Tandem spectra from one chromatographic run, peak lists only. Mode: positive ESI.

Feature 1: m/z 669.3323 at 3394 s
strong (>30%): 652.2783 295.2556
medium (5-30%): 340.0804 277.2616 651.0775
weak (<5%): 649.8167 165.1874 312.3032 139.1606 221.2515

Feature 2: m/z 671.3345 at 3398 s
strong (>30%): 654.3978 295.3320
medium (5-30%): 297.3005 653.7040 342.0175 340.0534 341.0715 277.3429 652.6705
weak (<5%): 279.3501 651.7338 181.1856 650.3566 151.1767 540.3996 138.0882

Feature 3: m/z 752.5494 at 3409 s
strong (>30%): 393.3513 611.6093 392.3552 394.3275 365.2976 734.6329 364.3153
medium (5-30%): 360.2945 366.3061 388.3347 361.3005 359.3054 389.3409 733.6963 390.3491 387.3539 391.3655
weak (<5%): 693.6348

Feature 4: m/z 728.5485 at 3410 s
strong (>30%): 364.2918 365.2944 363.2892
medium (5-30%): 366.2662
weak (<5%): 267.2873 95.0852 266.2841 109.1009 121.1009 338.2770 107.0850 710.5383 337.2732 587.5424 110.1043 93.0694 669.4883 268.2901

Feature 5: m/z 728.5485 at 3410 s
strong (>30%): 365.2484 364.2892 366.2241
medium (5-30%): 710.5824 363.3055 587.5683
weak (<5%): 391.3588 669.5219 709.6076 390.2645 392.3471 267.2615 266.2998

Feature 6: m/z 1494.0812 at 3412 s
strong (>30%): 760.7104 734.6755 733.7275 732.6692 761.7245
medium (5-30%): 774.7167 762.7108 748.7024 775.7689 1435.2683 917.8757 943.7811 746.7803
weak (<5%): 787.7603 944.8242 747.7578 788.7678 707.7139

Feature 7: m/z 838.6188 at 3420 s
strong (>30%): 183.9882 653.6711
medium (5-30%): 184.9945 186.0479
weak (<5%): 262.0188 655.7390 756.6989 779.7708 820.7949 526.4265 791.5956 715.7648 740.6836 652.7653

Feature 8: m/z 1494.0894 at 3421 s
strong (>30%): 735.6668 761.7262 762.5762 760.7855 734.6665
medium (5-30%): 736.6589 733.6224 748.6130 749.7753 918.9598 770.6460 769.7566 1354.3361 917.7999 628.5100 776.4466 775.2840 872.6093

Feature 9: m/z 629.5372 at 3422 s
strong (>30%): 342.3484 341.3566 343.3401
medium (5-30%): 270.2028
weak (<5%): 269.2277 203.1602 271.3075 204.1345 396.3438 611.6173 344.2660 345.2818 201.1754 395.3903 171.0625

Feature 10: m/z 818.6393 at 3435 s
strong (>30%): 184.0732
medium (5-30%): 677.5390 759.5267 146.9818 635.5364 164.0083 613.5535
weak (<5%): 655.5567 120.9660 124.9997 633.5837 775.5226 97.1008 676.5327

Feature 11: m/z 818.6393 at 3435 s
strong (>30%): 759.6512 633.6860 677.6531
medium (5-30%): 775.6323 184.0085 759.0278 760.6608
weak (<5%): 635.7377 774.7056 676.6932 619.6418 633.0653 720.6376 695.7361 675.8296 800.7930 634.3835 552.6483

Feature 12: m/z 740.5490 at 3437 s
strong (>30%): 379.3025 378.2995 681.5470 380.2800
medium (5-30%): 722.5950 362.2835 599.5775 363.2749 361.2783 697.6091
weak (<5%): 585.6562 723.5838 281.2676 486.4047 280.2869 269.2936

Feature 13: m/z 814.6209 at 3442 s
strong (>30%): 184.0200
medium (5-30%): 184.9994 755.6362 629.7706
weak (<5%): 186.0200 673.6285 771.6855 754.6302 207.9560 691.5461 606.7722 716.7015

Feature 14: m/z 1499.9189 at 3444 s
strong (>30%): 782.6818 740.6472
medium (5-30%): 732.6644 718.7839 681.5448 723.7186 780.9102 599.6637 768.7338 794.7351 707.6934 733.8082
weak (<5%): 749.7094 725.7498 739.8783 901.8153 978.9199 797.9551

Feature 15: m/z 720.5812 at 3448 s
strong (>30%): 183.9978
medium (5-30%): 184.9820 479.4828
weak (<5%): 185.9853 478.4040 480.4003 481.4106

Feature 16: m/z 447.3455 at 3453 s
strong (>30%): 289.0587 141.0208
medium (5-30%): 307.1618 85.0366 99.0204
weak (<5%): 148.9438 429.5278 431.0482 287.1635 83.0369

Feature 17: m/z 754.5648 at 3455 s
strong (>30%): 390.3081 391.3111 389.3046
medium (5-30%): 365.2649 364.2638 695.5010 366.2669
weak (<5%): 613.5645 146.9815 267.2872 363.2896 266.2840 164.0081 121.1010 95.0852 754.5705 184.0730 591.5342

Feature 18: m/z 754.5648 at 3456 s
strong (>30%): 365.3126 364.3485 390.3741 366.2987 391.3594 736.6605
medium (5-30%): 389.3813 613.6702 695.6323 392.3024 735.6915
weak (<5%): 711.6024 266.2578 267.2809 363.4246 612.7396 416.4493 268.2966

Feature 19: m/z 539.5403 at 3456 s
strong (>30%): 282.3336 283.3112
medium (5-30%): 300.3368 299.3306 521.6486 301.3376 284.2698 310.3743 520.6593
weak (<5%): 254.2819 311.3697 253.3040 255.2739 272.3142 328.3950

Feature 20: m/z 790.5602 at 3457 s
strong (>30%): 184.0731
medium (5-30%): 649.5164 185.0767 186.0774 164.0081 120.9659 627.5339
weak (<5%): 387.2895 731.4969 146.9815 187.0813 371.2271 747.4904 124.9993 607.5032 341.3053 605.5538 463.2234

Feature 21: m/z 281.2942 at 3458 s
strong (>30%): 281.2907
medium (5-30%): 265.2610 247.2223
weak (<5%): 264.2433 263.2296 135.0623 151.1477 170.1381 127.9865 114.0754 153.0639 149.1443 212.2711 163.2006 156.1634 245.2529 184.1300

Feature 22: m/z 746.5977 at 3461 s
strong (>30%): 184.0067
medium (5-30%): 185.0079 505.4370 186.0029
weak (<5%): 504.3925 506.4557 703.6200 481.4480 605.6391 480.3714

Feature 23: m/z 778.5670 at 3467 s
strong (>30%): 393.3380 392.3585 390.3449 394.3346 760.6855 386.3444
medium (5-30%): 389.3860 385.3397 387.3390 759.6632 183.9977
weak (<5%): 637.6203 185.0215 186.0519 734.6520 294.2990 719.6830 295.3698

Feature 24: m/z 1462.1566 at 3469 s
strong (>30%): 744.6634 718.6973
medium (5-30%): 758.7062 732.6884 927.7170 901.6755 1403.1797
weak (<5%): 718.0737 504.3782 478.3882

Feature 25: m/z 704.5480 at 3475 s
strong (>30%): 340.2921 341.2951 339.2886 184.0729
medium (5-30%): 364.2603 365.2627 267.2874 266.2816 366.2663
weak (<5%): 313.2725 109.1008 314.2770 149.1347 95.0851 263.9176 607.1574 259.7431 673.1184

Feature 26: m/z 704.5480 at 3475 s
strong (>30%): 365.2840 364.3083 366.2755
medium (5-30%): 686.6292 340.3090 339.3219 341.3204 685.6876 391.2990
weak (<5%): 392.2928 390.3205 183.9953 267.2686 563.5995 266.2768

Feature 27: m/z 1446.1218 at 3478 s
strong (>30%): 744.6581
medium (5-30%): 603.5873 743.9807 742.6940 702.6683
weak (<5%): 966.8765 1305.0701 364.3019 742.0388 770.4464 604.1967 1161.7570 685.6245

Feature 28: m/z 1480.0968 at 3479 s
strong (>30%): 720.6162 760.6263
medium (5-30%): 774.7043 734.6407 943.7175 746.6791 718.6700 719.6998 761.6949 1421.0371 745.7127 903.6274 735.6257 759.9557
weak (<5%): 762.6666 748.7518 736.6413 775.6339

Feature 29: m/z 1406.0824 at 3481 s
strong (>30%): 703.5659 702.5836 704.6278 364.2215
medium (5-30%): 925.8518 926.7925 339.2610 924.9276 365.2717 562.5403 561.5767 340.2742 685.5082 701.6349
weak (<5%): 563.4953 366.3311 684.6270 341.2151

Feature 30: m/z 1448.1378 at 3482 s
strong (>30%): 746.6660 745.7532
medium (5-30%): 744.6133 603.6379 604.6613 605.5904 703.5687 968.7257
weak (<5%): 702.6011 704.6594 629.7506 967.7819 743.9200 463.3687 537.5603

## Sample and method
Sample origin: Homo sapiens
Instrument: LTQ Orbitrap Velos
Material: Calu-3 2B4 cells
Treatment: MERS-CoV expressing RFP infection
Method: lipidomics, positive mode
Time: 7 hours
Project: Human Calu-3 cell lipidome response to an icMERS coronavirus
